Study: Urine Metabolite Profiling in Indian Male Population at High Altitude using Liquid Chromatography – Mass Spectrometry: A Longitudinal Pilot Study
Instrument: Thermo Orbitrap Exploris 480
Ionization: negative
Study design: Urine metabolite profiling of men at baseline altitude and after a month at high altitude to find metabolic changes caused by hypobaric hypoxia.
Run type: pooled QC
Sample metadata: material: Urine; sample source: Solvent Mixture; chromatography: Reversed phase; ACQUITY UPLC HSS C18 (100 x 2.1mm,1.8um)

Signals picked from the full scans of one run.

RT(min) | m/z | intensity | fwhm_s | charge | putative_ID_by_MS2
0.05 | 162.838 | 2.1e7 | 5 | - |
0.07 | 160.842 | 2.2e7 | 13 | - |
0.39 | 197.807 | 4.9e7 | 30 | 1 |
0.39 | 195.810 | 4.0e7 | 26 | - |
0.51 | 199.804 | 2.3e7 | 8 | 1 |
0.56 | 195.810 | 3.7e7 | 5 | - |
0.57 | 178.050 | 2.0e7 | 13 | - | C9H8NO3-
0.65 | 272.958 | 1.1e8 | 5 | 1 |
0.65 | 386.938 | 3.3e7 | 4 | 1 |
0.65 | 402.915 | 2.6e7 | 4 | 1 |
0.65 | 288.935 | 2.6e7 | 6 | 1 |
0.65 | 262.929 | 1.9e7 | 5 | 1 |
0.67 | 158.978 | 4.3e7 | 5 | 1 |
0.70 | 112.985 | 2.0e7 | 4 | - |
0.75 | 135.030 | 2.2e7 | 6 | - |
0.80 | 135.030 | 2.0e8 | 5 | 1 |
0.80 | 215.032 | 2.5e7 | 5 | 1 |
0.82 | 179.055 | 1.4e8 | 5 | 1 |
0.82 | 195.050 | 9.6e7 | 4 | 1 | C6H12O7 [M-H]-
0.82 | 165.040 | 5.9e7 | 5 | 1 | C5H9O6-
0.82 | 377.084 | 3.1e7 | 5 | 1 |
0.82 | 124.991 | 2.4e7 | 7 | - |
0.84 | 149.045 | 1.5e8 | 6 | 1 |
0.84 | 126.031 | 3.8e7 | 5 | 1 |
0.84 | 209.066 | 2.7e7 | 4 | 1 | C7H13O7-
0.85 | 151.007 | 5.5e7 | 6 | 1 | C4H7O4S-
0.87 | 191.019 | 8.4e8 | 5 | - | C6H7O7-
0.87 | 173.009 | 1.8e8 | 8 | 1 | C6H5O6-
0.87 | 119.035 | 1.6e8 | 5 | - | C4H7O4-
0.87 | 111.009 | 7.2e7 | 5 | - | C5H3O3-
0.87 | 144.030 | 2.7e7 | 4 | 1 | C5H6NO4-
0.87 | 126.019 | 2.2e7 | 4 | - |
0.87 | 154.998 | 1.9e7 | 3 | 1 |
0.92 | 166.017 | 1.2e8 | 4 | 1 |
0.92 | 175.024 | 6.6e7 | 6 | 1 |
0.92 | 194.927 | 5.9e7 | 6 | - |
0.92 | 216.909 | 3.8e7 | 9 | - |
0.92 | 145.014 | 1.9e7 | 3 | - |
0.93 | 119.035 | 2.0e8 | 6 | 1 | C4H7O4-
0.93 | 196.028 | 2.8e7 | 5 | - | C5H10NO5S-
0.97 | 243.061 | 1.4e8 | 5 | 1 | Pseudouridine, C9H12N2O6 [M-H]-
0.97 | 341.028 | 4.4e7 | 5 | 1 |
0.98 | 174.040 | 5.9e7 | 3 | - |
0.98 | 254.981 | 5.0e7 | 8 | 1 | C6H7O9S-
0.98 | 145.014 | 4.1e7 | 5 | 1 | C5H5O5-
0.98 | 224.023 | 3.9e7 | 7 | 1 | C6H10NO6S-
0.98 | 192.023 | 3.0e7 | 5 | - |
1.00 | 355.034 | 2.4e7 | 6 | 1 |
1.01 | 111.009 | 2.5e8 | 3 | 1 | C5H3O3-
1.01 | 310.968 | 3.2e7 | 4 | 1 |
1.03 | 191.019 | 1.5e9 | 7 | 1 | C6H7O7-
1.03 | 405.027 | 2.7e7 | 5 | 1 | C18H13O9S-
1.03 | 129.019 | 2.3e7 | 3 | - |
1.05 | 111.009 | 2.8e8 | 5 | 1 | C5H3O3-
1.06 | 264.987 | 5.9e7 | 7 | 1 |
1.06 | 173.986 | 3.0e7 | 4 | 1 |
1.06 | 359.047 | 1.8e7 | 6 | 1 |
1.08 | 167.020 | 3.2e8 | 6 | 1 | C5H3N4O3-
1.08 | 335.048 | 1.2e8 | 5 | 1 | C10H7N8O6-
1.08 | 178.050 | 3.3e7 | 17 | - | C9H8NO3-
1.09 | 128.035 | 1.2e8 | 3 | 1 | C5H6NO3-
1.09 | 112.985 | 9.0e7 | 6 | 1 |
1.09 | 147.029 | 1.9e7 | 9 | 1 |
1.13 | 128.035 | 1.4e8 | 7 | 1 | C5H6NO3-
1.13 | 160.061 | 3.5e7 | 6 | 1 | C6H11NO4 [M-H]-
1.13 | 231.098 | 2.8e7 | 5 | 1 |
1.13 | 195.032 | 2.3e7 | 5 | 1 |
1.14 | 178.050 | 4.1e7 | 4 | - | C9H8NO3-
1.14 | 133.050 | 3.5e7 | 7 | 1 | C5H9O4-
1.18 | 405.027 | 1.8e7 | 6 | 1 |
1.19 | 191.019 | 1.0e9 | 7 | 1 | Citric acid, C6H8O7 [M-H]-
1.21 | 111.009 | 1.8e8 | 5 | 1 | C5H3O3-
1.21 | 320.061 | 7.6e7 | 5 | 1 | C11H14NO10-
1.21 | 302.051 | 5.1e7 | 6 | 1 | C11H12NO9-
1.21 | 418.028 | 4.7e7 | 5 | 1 |
1.22 | 178.050 | 4.1e7 | 5 | - | C9H8NO3-
1.22 | 189.040 | 3.8e7 | 4 | 1 | C7H9O6-
1.22 | 129.019 | 3.5e7 | 14 | - | C5H5O4-
1.22 | 205.035 | 1.9e7 | 5 | 1 |
1.24 | 160.061 | 2.0e7 | 5 | - | C6H11NO4 [M-H]-
1.27 | 147.029 | 4.3e7 | 5 | 1 | Citramalic acid, C5H8O5 [M-H]-
1.27 | 285.061 | 2.2e7 | 10 | 1 |
1.27 | 119.035 | 2.2e7 | 7 | - | C4H7O4-
1.29 | 173.008 | 2.9e8 | 4 | 1 |
1.29 | 178.050 | 4.2e7 | 8 | - | C9H8NO3-
1.31 | 128.035 | 5.9e7 | 7 | - | C5H6NO3-
1.34 | 129.019 | 2.3e8 | 4 | 1 | C5H5O4-
1.34 | 249.006 | 2.2e7 | 6 | 1 | C8H9O7S-
1.35 | 173.008 | 2.9e8 | 7 | 1 |
1.39 | 129.019 | 2.3e8 | 5 | 1 | C5H5O4-
1.39 | 222.991 | 2.1e8 | 6 | 1 | C6H7O7S-
1.39 | 246.043 | 3.5e7 | 6 | 1 | C9H12NO5S-
1.39 | 320.061 | 2.3e7 | 7 | 1 |
1.39 | 302.051 | 1.9e7 | 7 | 1 |
1.42 | 178.050 | 4.6e7 | 4 | - | C9H8NO3-
1.42 | 225.062 | 3.3e7 | 10 | 1 | C8H9N4O4-
1.42 | 206.048 | 2.8e7 | 9 | 1 | C7H12NO4S-
1.43 | 205.035 | 7.5e7 | 6 | 1 | 2-methylcitrate, C7H10O7 [M-H]-
1.43 | 381.048 | 6.6e7 | 6 | 1 | C13H17O11S-
1.45 | 147.029 | 3.9e7 | 6 | - | Citramalic acid, C5H8O5 [M-H]-
1.48 | 117.019 | 3.6e7 | 12 | 1 | C4H5O4-
1.50 | 190.965 | 5.8e7 | 5 | 1 | C5H3O6S-
1.50 | 204.980 | 4.4e7 | 6 | 1 | C6H5O6S-
1.50 | 128.035 | 2.4e7 | 11 | - | C5H6NO3-
1.52 | 188.002 | 1.7e8 | 5 | 1 | C6H6NO4S-
1.52 | 133.050 | 2.0e7 | 9 | 1 |
1.53 | 161.045 | 7.5e7 | 9 | 1 | Meglutol, C6H10O5 [M-H]-
1.55 | 103.040 | 2.9e7 | 4 | - | C4H7O3-
1.56 | 192.981 | 2.1e8 | 5 | 1 | C5H5O6S-
1.56 | 214.017 | 1.1e8 | 6 | 1 | C8H8NO4S-
1.60 | 263.022 | 1.1e8 | 6 | 1 | C9H11O7S-
1.65 | 232.028 | 9.3e7 | 6 | 1 | C8H10NO5S-
1.65 | 493.057 | 4.8e7 | 5 | 1 |
1.66 | 260.022 | 3.9e8 | 11 | 1 | C9H10NO6S-
1.66 | 521.052 | 5.4e7 | 8 | 1 | C18H21N2O12S2-
1.66 | 216.033 | 1.9e7 | 6 | 1 |
1.68 | 129.019 | 3.4e7 | 9 | - | C5H5O4-
1.68 | 119.035 | 2.0e7 | 13 | - | C4H7O4-
1.69 | 205.035 | 6.8e7 | 5 | - | 2-methylcitrate, C7H10O7 [M-H]-
1.69 | 178.050 | 4.9e7 | 17 | - | C9H8NO3-
1.76 | 144.066 | 6.8e7 | 8 | 1 | 4-acetamidobutanoate, C6H11NO3 [M-H]-
1.76 | 178.050 | 4.6e7 | 4 | - | C9H8NO3-
1.76 | 128.035 | 2.0e7 | 4 | - | C5H6NO3-
1.77 | 188.986 | 2.5e8 | 6 | 1 | C6H5O5S-
1.77 | 319.066 | 6.5e7 | 13 | 1 | C12H15O10-
1.81 | 215.103 | 3.3e8 | 7 | 1 | C9H16N2O4 [M-H]-
1.81 | 205.035 | 1.4e8 | 7 | 1 | 2-methylcitrate, C7H10O7 [M-H]-
1.82 | 328.044 | 2.8e7 | 6 | - |
1.84 | 125.024 | 3.0e7 | 10 | 1 |
1.86 | 204.980 | 3.6e8 | 6 | 1 | C6H5O6S-
1.87 | 181.036 | 3.3e7 | 6 | 1 |
1.89 | 178.050 | 4.7e7 | 11 | 1 | C9H8NO3-
1.89 | 128.035 | 1.9e7 | 14 | - | C5H6NO3-
1.90 | 324.071 | 3.7e7 | 10 | 1 | C14H14NO8-
1.90 | 218.048 | 3.1e7 | 8 | 1 |
1.90 | 177.010 | 2.2e7 | 8 | 1 |
1.90 | 219.077 | 1.9e7 | 6 | 1 |
1.92 | 182.045 | 2.0e8 | 5 | 1 |
1.92 | 298.041 | 5.7e7 | 9 | 1 | C9H16NO6S2-
1.92 | 271.093 | 2.4e7 | 10 | 1 | C11H15N2O6-
1.92 | 234.991 | 1.9e7 | 6 | 1 |
1.97 | 147.066 | 3.4e7 | 6 | 1 | C6H11O4-
2.02 | 230.114 | 5.6e7 | 5 | 1 |
2.02 | 187.108 | 2.5e7 | 4 | 1 | C8H15N2O3-
2.03 | 197.045 | 4.2e7 | 11 | 1 | C9H9O5-
2.03 | 216.087 | 3.6e7 | 6 | 1 | C9H14NO5-
2.03 | 129.019 | 3.2e7 | 6 | 1 | C5H5O4-
2.03 | 177.022 | 2.2e7 | 3 | - |
2.05 | 178.051 | 4.6e7 | 4 | - | C9H8NO3-
2.08 | 180.052 | 3.9e7 | 6 | 1 |
2.12 | 177.022 | 1.1e8 | 8 | 1 |
2.12 | 205.035 | 9.6e7 | 7 | - | 2-methylcitrate, C7H10O7 [M-H]-
2.13 | 305.053 | 2.5e7 | 5 | 1 |
2.15 | 220.975 | 4.3e7 | 5 | 1 | C6H5O7S-
2.16 | 234.991 | 1.8e7 | 6 | 1 | C7H7O7S-
2.18 | 489.080 | 2.6e7 | 4 | 1 |
2.20 | 178.050 | 5.4e7 | 5 | - | C9H8NO3-
2.21 | 218.996 | 7.8e8 | 7 | 1 | C7H7O6S-
2.21 | 401.039 | 6.3e7 | 5 | 1 |
2.23 | 181.036 | 1.7e8 | 6 | 1 | C6H5N4O3-
2.23 | 218.049 | 1.1e8 | 7 | 1 |
2.23 | 215.103 | 2.0e7 | 4 | 1 | C9H15N2O4-
2.23 | 363.079 | 1.8e7 | 5 | 1 | C12H11N8O6-
2.25 | 315.071 | 2.5e7 | 6 | 1 |
2.26 | 508.130 | 4.3e7 | 5 | 1 |
2.28 | 545.143 | 3.2e7 | 6 | 1 |
2.28 | 546.090 | 2.1e7 | 7 | 1 |
2.30 | 191.001 | 2.2e7 | 5 | 1 |
2.31 | 249.006 | 3.5e7 | 7 | 1 | C8H9O7S-
2.31 | 234.991 | 1.8e7 | 13 | 1 | C7H7O7S-
2.33 | 653.181 | 6.3e8 | 9 | 1 | C28H33N2O16-
2.33 | 326.087 | 5.7e8 | 12 | 1 | Acetaminophen glucuronide, C14H17NO8 [M-H]-
2.33 | 980.275 | 3.6e7 | 8 | 1 |
2.33 | 117.055 | 3.4e7 | 7 | 1 | C5H9O3-
2.33 | 424.054 | 2.2e7 | 12 | 1 |
2.35 | 175.024 | 2.1e7 | 11 | - | C6H7O6-
2.36 | 191.055 | 7.2e7 | 9 | 1 | C7H11O6-
2.38 | 566.172 | 3.2e7 | 6 | 1 |
2.48 | 178.050 | 4.4e7 | 4 | - | C9H8NO3-
2.54 | 165.041 | 5.0e7 | 6 | 1 | C6H5N4O2-
2.54 | 283.067 | 4.4e7 | 7 | 1 |
2.59 | 178.050 | 4.0e7 | 17 | - | C9H8NO3-
2.59 | 264.054 | 2.3e7 | 8 | 1 | C9H14NO6S-
2.61 | 187.024 | 2.8e7 | 9 | 1 | C7H7O6-
2.61 | 143.035 | 2.1e7 | 10 | - | C6H7O4-
2.62 | 188.986 | 7.9e7 | 7 | 1 | C6H5O5S-
2.62 | 220.064 | 5.2e7 | 8 | 1 | C8H14NO4S-
2.62 | 245.113 | 2.3e7 | 12 | 1 | C10H17N2O5-
2.66 | 197.067 | 2.9e7 | 7 | 1 | C7H9N4O3-
2.72 | 218.996 | 1.9e8 | 7 | 1 | C7H7O6S-
2.75 | 296.099 | 2.5e7 | 7 | 1 |
2.79 | 381.012 | 5.2e7 | 12 | 1 | C12H13O12S-
2.80 | 246.007 | 3.4e8 | 7 | 1 | C8H8NO6S-
2.82 | 298.041 | 2.6e7 | 7 | 1 | C9H16NO6S2-
2.83 | 165.041 | 8.3e7 | 7 | 1 | C6H5N4O2-
2.91 | 204.980 | 6.4e8 | 11 | 1 | C6H5O6S-
2.91 | 205.984 | 4.4e7 | 11 | 1 |
2.91 | 220.975 | 1.8e7 | 8 | 1 | C6H5O7S-
2.96 | 178.050 | 3.5e7 | 6 | - | C9H8NO3-
2.96 | 246.991 | 1.8e7 | 8 | 1 |
2.98 | 359.054 | 3.2e7 | 9 | 1 | C13H15N2O8S-
2.98 | 193.061 | 2.7e7 | 7 | 1 | C9H9N2O3-
2.98 | 161.081 | 2.0e7 | 5 | 1 | C7H13O4-
3.00 | 168.030 | 5.2e7 | 4 | 1 | N-(2-furoyl)glycine, C7H7NO4 [M-H]-
3.03 | 209.056 | 4.6e7 | 4 | 1 | C9H9N2O4-
3.04 | 168.030 | 7.7e7 | 5 | 1 | N-(2-furoyl)glycine, C7H7NO4 [M-H]-
3.04 | 365.134 | 5.9e7 | 13 | 1 |
3.08 | 131.035 | 4.8e7 | 6 | 1 | C5H7O4-
3.16 | 232.975 | 1.6e8 | 8 | 1 | C7H5O7S-
3.16 | 327.093 | 2.1e7 | 7 | 1 | C12H15N4O7-
3.17 | 227.996 | 2.0e8 | 8 | 1 | C8H6NO5S-
3.19 | 206.996 | 1.5e8 | 9 | 1 | C6H7O6S-
3.25 | 301.055 | 3.6e7 | 12 | 1 | C12H13O9-
3.27 | 182.027 | 7.6e7 | 7 | 1 | C8H8NO2S-
3.27 | 269.059 | 4.3e7 | 8 | 1 | C11H13N2O4S-
3.27 | 215.103 | 2.5e7 | 8 | 1 | C9H15N2O4-
3.29 | 178.050 | 3.2e7 | 20 | - | C9H8NO3-
3.30 | 232.975 | 5.5e7 | 5 | - | C7H5O7S-
3.42 | 461.031 | 6.8e7 | 13 | 1 | C16H17N2O10S2-
3.42 | 309.969 | 3.7e7 | 13 | 1 | C8H8NO8S2-
3.44 | 230.012 | 1.3e9 | 15 | 1 |
3.44 | 150.056 | 3.8e7 | 14 | 1 | C8H8NO2-
3.44 | 233.011 | 2.0e7 | 14 | 1 |
3.47 | 692.051 | 2.4e7 | 12 | - |
3.49 | 232.008 | 5.6e7 | 9 | - |
3.55 | 746.127 | 2.6e7 | 6 | 1 |
3.57 | 284.088 | 1.9e7 | 6 | 1 |
3.64 | 274.002 | 3.8e7 | 15 | 1 |
3.65 | 411.108 | 2.3e7 | 5 | 1 | C15H19N6O6S-
3.67 | 249.062 | 2.0e7 | 5 | 1 |
3.69 | 218.996 | 1.5e8 | 12 | 1 | C7H7O6S-
3.69 | 225.087 | 4.7e7 | 6 | 1 |
3.70 | 253.082 | 3.9e7 | 6 | 1 | C11H13N2O5-
3.70 | 189.989 | 2.4e7 | 16 | - |
3.74 | 214.071 | 2.0e7 | 6 | 1 | C9H12NO5-
3.74 | 232.082 | 1.9e7 | 5 | 1 | C9H14NO6-
3.75 | 188.986 | 3.7e8 | 16 | - | C6H5O5S-
3.75 | 218.103 | 7.7e7 | 5 | 1 |
3.77 | 315.071 | 2.4e7 | 7 | 1 | C13H15O9-
3.79 | 279.098 | 1.4e8 | 6 | 1 | C13H15N2O5-
3.79 | 559.202 | 2.7e7 | 4 | 1 | C26H31N4O10-
3.80 | 195.051 | 4.1e7 | 4 | 1 |
3.80 | 365.017 | 1.8e7 | 12 | 1 | C12H13O11S-
3.82 | 343.066 | 5.1e7 | 7 | 1 |
3.84 | 178.050 | 2.8e7 | 4 | - | C9H8NO3-
3.85 | 204.980 | 6.0e7 | 6 | 1 | C6H5O6S-
3.85 | 100.004 | 2.1e7 | 3 | - | C3H2NO3-
3.89 | 194.045 | 3.2e8 | 4 | 1 |
3.90 | 620.244 | 2.8e7 | 4 | 1 |
3.90 | 421.170 | 2.5e7 | 6 | 1 | C18H29O11-
3.92 | 178.050 | 2.8e7 | 4 | - | C9H8NO3-
3.93 | 551.150 | 2.1e7 | 4 | 1 |
3.95 | 356.097 | 1.8e8 | 5 | 1 | C15H18NO9-
3.95 | 713.202 | 3.2e7 | 4 | 1 | C30H37N2O18-
3.98 | 216.980 | 1.8e8 | 8 | 1 |
3.98 | 285.144 | 4.0e7 | 5 | 1 | C13H21N2O5-
3.98 | 178.050 | 2.7e7 | 15 | - | C9H8NO3-
4.02 | 349.016 | 2.8e7 | 4 | 1 | C11H13N2O7S2-
4.02 | 238.968 | 2.7e7 | 5 | 1 | C6H7O6S2-
4.03 | 373.113 | 6.8e7 | 5 | 1 | C16H21O10-
4.03 | 274.038 | 2.0e7 | 6 | 1 | C10H12NO6S-
4.05 | 249.006 | 9.6e7 | 5 | 1 | C8H9O7S-
4.08 | 233.012 | 1.1e8 | 5 | 1 | C8H9O6S-
4.08 | 310.115 | 7.6e7 | 4 | 1 |
4.08 | 227.103 | 2.7e7 | 6 | 1 |
4.10 | 261.006 | 4.4e7 | 6 | 1 |
4.10 | 307.048 | 2.1e7 | 4 | 1 |
4.12 | 357.081 | 2.6e8 | 5 | 1 |
4.12 | 303.071 | 1.1e8 | 6 | 1 | C12H15O9-
4.12 | 715.170 | 3.8e7 | 4 | 1 | C30H35O20-
4.13 | 189.076 | 5.7e7 | 5 | 1 | C8H13O5-
4.13 | 277.038 | 2.7e7 | 4 | 1 | C10H13O7S-
4.13 | 740.188 | 2.1e7 | 4 | - |
4.15 | 382.099 | 1.1e8 | 4 | 1 |
4.15 | 158.082 | 2.4e7 | 6 | 1 | C7H12NO3-
4.17 | 187.061 | 3.1e7 | 4 | 1 |
4.18 | 227.996 | 8.0e7 | 5 | 1 | C8H6NO5S-
4.20 | 260.022 | 3.9e8 | 6 | 1 | C9H10NO6S-
4.20 | 145.050 | 5.6e7 | 3 | 1 | C6H9O4-
4.20 | 231.086 | 2.6e7 | 4 | 1 |
4.22 | 156.066 | 2.3e7 | 4 | 1 | C7H10NO3-
4.23 | 262.986 | 1.5e8 | 5 | 1 | C8H7O8S-
4.23 | 277.001 | 3.8e7 | 6 | 1 |
4.23 | 371.097 | 2.6e7 | 4 | 1 |
4.23 | 217.107 | 1.8e7 | 8 | 1 |
4.25 | 246.991 | 3.6e8 | 6 | 1 | C8H7O7S-
4.27 | 278.069 | 2.6e8 | 4 | 1 | C10H16NO6S-
4.27 | 194.045 | 2.5e8 | 5 | 1 | C9H8NO4-
4.27 | 389.098 | 1.1e8 | 4 | 1 | C18H17N2O8-
4.27 | 150.056 | 3.0e7 | 5 | 1 |
4.28 | 375.128 | 3.4e7 | 4 | 1 | C16H23O10-
4.28 | 299.033 | 1.9e7 | 5 | 1 |
4.32 | 195.052 | 1.8e8 | 4 | 1 |
4.33 | 172.991 | 1.0e9 | 4 | 1 | C6H6O4S [M-H]-
4.33 | 369.050 | 4.1e7 | 4 | 1 |
4.33 | 253.118 | 2.4e7 | 4 | 1 | C12H17N2O4-
4.33 | 242.012 | 2.3e7 | 5 | 1 | C9H8NO5S-
4.33 | 227.996 | 1.9e7 | 8 | - | C8H6NO5S-
4.38 | 174.986 | 5.4e7 | 8 | 1 |
4.38 | 158.082 | 2.7e7 | 5 | 1 | C7H12NO3-
4.38 | 476.133 | 1.9e7 | 6 | 1 |
4.40 | 158.082 | 2.4e7 | 12 | 1 | C7H12NO3-
4.40 | 302.135 | 1.9e7 | 6 | 1 | C12H20N3O6-
4.42 | 246.991 | 1.3e8 | 6 | 1 | vanillic acid sulfateacid lactone, C8H8O7S [M-H]-
4.43 | 343.066 | 8.4e7 | 5 | 1 |
4.43 | 324.071 | 7.5e7 | 5 | 1 | C14H14NO8-
4.43 | 307.102 | 5.0e7 | 4 | 1 | C12H19O9-
4.43 | 456.045 | 3.7e7 | 6 | 1 |
4.45 | 282.046 | 9.5e7 | 5 | 1 | C9H16NO5S2-
4.45 | 181.050 | 4.2e7 | 5 | 1 |
4.45 | 232.975 | 2.6e7 | 4 | 1 | C7H5O7S-
4.45 | 187.061 | 1.9e7 | 3 | 1 |
4.47 | 544.060 | 2.6e7 | 4 | 1 |
4.47 | 283.129 | 2.4e7 | 6 | 1 |
4.48 | 261.006 | 6.2e8 | 5 | 1 |
4.48 | 157.050 | 1.2e8 | 5 | 1 | C7H9O4-
4.48 | 232.975 | 3.6e7 | 5 | 1 | C7H5O7S-
4.48 | 523.020 | 3.3e7 | 4 | 1 | C18H19O14S2-
4.48 | 174.987 | 2.5e7 | 10 | - |
4.50 | 230.996 | 1.3e8 | 5 | 1 | C8H7O6S-
4.50 | 339.064 | 2.2e7 | 5 | 1 |
4.50 | 189.076 | 1.9e7 | 4 | 1 |
4.52 | 274.038 | 6.9e7 | 7 | 1 | C10H12NO6S-
4.52 | 242.012 | 3.2e7 | 6 | 1 | C9H8NO5S-
4.53 | 246.007 | 3.8e7 | 6 | 1 | C8H8NO6S-
4.53 | 229.119 | 3.6e7 | 5 | 1 | C10H17N2O4-
4.55 | 216.980 | 4.5e7 | 5 | 1 |
4.55 | 259.129 | 2.7e7 | 4 | 1 | C11H19N2O5-
4.57 | 324.071 | 9.6e7 | 4 | 1 | C14H14NO8-
4.57 | 224.056 | 8.0e7 | 4 | 1 | C10H10NO5-
4.57 | 231.991 | 3.2e7 | 6 | - |
4.59 | 181.050 | 7.3e7 | 5 | 1 |
4.59 | 370.076 | 3.9e7 | 5 | 1 | C15H16NO10-
4.59 | 561.137 | 2.2e7 | 5 | 1 |
4.60 | 299.124 | 6.5e8 | 4 | 1 | C13H19N2O6-
4.60 | 187.061 | 4.1e7 | 4 | 1 | C8H11O5-
4.60 | 599.255 | 3.7e7 | 4 | 1 | C26H39N4O12-
4.60 | 143.071 | 3.2e7 | 4 | 1 | C7H11O3-
4.60 | 473.122 | 2.1e7 | 5 | 1 |
4.62 | 227.996 | 2.4e7 | 8 | 1 | C8H6NO5S-
4.62 | 354.082 | 2.4e7 | 4 | 1 | C15H16NO9-
4.64 | 178.050 | 2.9e7 | 14 | - | C9H8NO3-
4.64 | 342.082 | 1.9e7 | 5 | 1 | C14H16NO9-
4.65 | 285.145 | 8.8e7 | 4 | 1 | C13H21N2O5-
4.65 | 222.076 | 2.2e7 | 5 | - |
4.65 | 270.007 | 2.1e7 | 6 | 1 | C10H8NO6S-
4.67 | 218.996 | 6.1e8 | 8 | 1 | C7H7O6S-
4.67 | 357.081 | 3.2e7 | 5 | 1 |
4.67 | 249.006 | 2.4e7 | 5 | 1 | C8H9O7S-
4.72 | 230.996 | 3.6e7 | 6 | 1 |
4.72 | 204.029 | 2.6e7 | 5 | 1 | C10H6NO4-
4.72 | 256.118 | 2.1e7 | 5 | 1 |
4.74 | 748.156 | 3.0e7 | 5 | 1 |
4.74 | 228.087 | 2.0e7 | 5 | 1 | C10H14NO5-
4.74 | 375.128 | 1.9e7 | 6 | 1 |
4.75 | 261.006 | 1.6e8 | 6 | 1 |
4.75 | 230.012 | 1.3e8 | 5 | 1 | C8H8NO5S-
4.77 | 137.060 | 1.9e7 | 4 | 1 |
4.79 | 248.059 | 9.0e8 | 5 | 1 | C9H14NO5S-
4.79 | 128.035 | 7.4e7 | 5 | 1 | C5H6NO3-
4.79 | 162.022 | 5.4e7 | 5 | 1 | C5H8NO3S-
4.79 | 119.017 | 2.5e7 | 3 | - |
4.79 | 291.017 | 2.5e7 | 4 | 1 | C10H11O8S-
4.79 | 454.091 | 1.8e7 | 5 | 1 |
4.82 | 577.216 | 2.3e7 | 4 | 1 |
4.84 | 328.150 | 5.7e7 | 4 | 1 | C14H22N3O6-
4.85 | 175.061 | 2.3e8 | 5 | 1 | 2-Isopropylmalic acid, C7H12O5 [M-H]-
4.85 | 319.102 | 1.7e8 | 5 | 1 | C13H19O9-
4.85 | 338.087 | 4.7e7 | 4 | 1 | C15H16NO8-
4.85 | 336.119 | 1.8e7 | 5 | 1 |
4.87 | 153.019 | 7.3e7 | 5 | 1 |
4.87 | 299.124 | 3.8e7 | 5 | 1 | C13H19N2O6-
4.87 | 371.097 | 2.2e7 | 5 | 1 |
4.88 | 258.991 | 1.2e8 | 5 | 1 | C9H7O7S-
4.88 | 242.048 | 2.9e7 | 5 | 1 |
4.90 | 285.144 | 1.0e8 | 5 | 1 | C13H21N2O5-
4.90 | 411.125 | 6.8e7 | 4 | 1 |
4.90 | 178.050 | 2.5e7 | 14 | - | C9H8NO3-
4.92 | 571.068 | 3.2e7 | 4 | 1 |
4.92 | 723.202 | 3.1e7 | 4 | 1 |
4.93 | 182.027 | 2.3e8 | 4 | 1 | C8H8NO2S-
4.93 | 311.070 | 2.3e8 | 4 | 1 |
4.93 | 623.146 | 1.3e8 | 4 | 1 |
4.93 | 515.078 | 7.5e7 | 5 | 1 |
4.93 | 681.158 | 4.9e7 | 4 | 1 |
4.93 | 326.087 | 2.2e7 | 5 | 1 |
4.93 | 269.066 | 2.0e7 | 5 | 1 |
4.95 | 203.001 | 2.7e8 | 7 | 1 | C7H7O5S-
4.95 | 369.081 | 7.4e7 | 5 | 1 |
4.97 | 305.033 | 8.8e7 | 7 | 1 |
4.99 | 188.035 | 1.0e8 | 4 | 1 | C10H6NO3-
4.99 | 144.045 | 4.6e7 | 5 | 1 |
5.00 | 230.996 | 1.1e8 | 6 | 1 | C8H7O6S-
5.02 | 247.027 | 1.1e8 | 5 | 1 | C9H11O6S-
5.02 | 172.991 | 2.2e7 | 4 | - |
5.02 | 293.015 | 1.9e7 | 4 | - |
5.03 | 379.033 | 6.7e7 | 8 | 1 | C13H15O11S-
5.03 | 357.108 | 5.3e7 | 5 | 1 | C18H17N2O6-
5.03 | 243.032 | 4.4e7 | 5 | 1 |
5.03 | 347.097 | 2.6e7 | 5 | 1 |
